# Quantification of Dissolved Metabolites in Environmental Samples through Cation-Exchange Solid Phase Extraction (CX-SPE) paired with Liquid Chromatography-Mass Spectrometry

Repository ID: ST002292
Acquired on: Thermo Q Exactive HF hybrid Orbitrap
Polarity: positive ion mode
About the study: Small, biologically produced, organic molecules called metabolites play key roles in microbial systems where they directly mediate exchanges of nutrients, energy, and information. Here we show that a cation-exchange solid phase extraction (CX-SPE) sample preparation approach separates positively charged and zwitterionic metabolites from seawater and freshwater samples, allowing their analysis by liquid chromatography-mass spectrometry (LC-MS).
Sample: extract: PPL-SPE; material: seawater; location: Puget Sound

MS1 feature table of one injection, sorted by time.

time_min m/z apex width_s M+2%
1.69 277.143 5.8e4 15 -
1.69 421.234 5.6e4 16 -
1.69 363.180 5.6e4 13 -
1.71 178.123 1.8e5 12 -
1.71 564.359 1.8e5 14 -
1.71 121.065 1.4e5 10 -
1.71 342.191 1.3e5 24 -
1.71 358.243 1.3e5 11 -
1.71 204.160 1.3e5 10 -
1.71 298.186 1.1e5 8 -
1.71 243.123 1.1e5 23 -
1.71 232.191 1.1e5 10 -
1.71 220.133 1.1e5 18 -
1.71 161.096 1.0e5 25 -
1.71 205.122 1.0e5 18 -
1.71 256.154 9.9e4 17 -
1.71 175.112 9.4e4 13 -
1.71 227.164 9.1e4 17 -
1.71 218.154 8.7e4 8 -
1.71 149.132 8.3e4 15 -
1.71 446.296 8.2e4 10 -
1.71 185.081 8.0e4 8 -
1.71 263.128 8.0e4 23 -
1.71 186.113 7.3e4 4 -
1.71 164.143 7.2e4 10 -
1.71 339.180 7.1e4 21 -
1.71 242.139 7.0e4 22 -
1.71 424.232 6.6e4 25 -
1.71 309.133 6.5e4 18 -
1.71 408.201 6.3e4 16 -
1.71 375.212 6.3e4 9 -
1.71 218.175 6.3e4 5 -
1.71 191.143 6.2e4 11 -
1.71 342.211 6.2e4 8 -
1.71 159.080 6.1e4 7 -
1.71 219.102 5.3e4 13 -
1.71 385.196 5.0e4 15 -
1.72 237.133 1.8e5 8 -
1.72 144.138 6.6e4 23 -
1.75 314.217 1.8e5 10 -
1.75 254.160 1.6e5 9 -
1.75 304.212 1.2e5 26 -
1.75 267.122 9.6e4 28 -
1.75 340.212 7.2e4 24 -
1.75 353.207 6.8e4 38 -
1.75 297.170 5.8e4 18 -
1.77 270.191 2.0e5 6 -
1.77 389.228 1.8e5 11 -
1.77 246.134 1.8e5 12 -
1.77 273.181 1.5e5 10 -
1.77 346.222 1.5e5 19 -
1.77 221.117 1.4e5 16 -
1.77 210.134 1.3e5 6 -
1.77 354.191 1.2e5 29 -
1.77 359.217 1.2e5 26 -
1.77 362.217 1.1e5 15 -
1.77 283.154 1.1e5 21 -
1.77 287.149 9.0e4 11 -
1.77 237.148 8.9e4 22 -
1.77 306.191 8.2e4 8 -
1.77 415.211 8.0e4 110 -
1.77 182.154 7.9e4 10 -
1.77 329.171 7.8e4 23 -
1.77 376.197 7.7e4 25 -
1.77 295.116 7.6e4 16 -
1.77 249.148 7.6e4 23 -
1.77 387.212 7.4e4 24 -
1.77 337.164 7.3e4 38 -
1.77 243.133 7.1e4 4 -
1.77 324.180 7.0e4 22 -
1.77 396.165 6.7e4 16 -
1.77 282.170 6.6e4 16 -
1.77 278.160 6.4e4 5 -
1.77 438.212 6.4e4 19 -
1.77 210.149 5.7e4 18 -
1.77 219.174 5.6e4 14 -
1.77 126.066 5.3e4 26 -
1.77 242.175 5.2e4 5 -
1.77 270.134 5.2e4 8 -
1.78 433.284 2.0e5 11 -
1.78 130.123 1.9e5 8 -
1.78 301.176 1.8e5 18 -
1.78 193.107 1.8e5 6 -
1.78 208.133 1.7e5 15 -
1.78 276.181 1.5e5 16 -
1.78 179.064 1.5e5 9 -
1.78 376.233 1.5e5 12 -
1.78 253.164 1.5e5 6 -
1.78 173.117 1.4e5 8 -
1.78 73.065 1.4e5 13 -
1.78 207.138 1.4e5 23 -
1.78 288.144 1.1e5 26 -
1.78 340.175 1.1e5 24 -
1.78 248.149 1.0e5 15 -
1.78 298.165 1.0e5 26 -
1.78 248.113 9.6e4 5 -
1.78 190.144 9.3e4 6 -
1.78 172.112 9.2e4 9 -
1.78 231.160 9.0e4 11 -
1.78 206.118 8.9e4 39 -
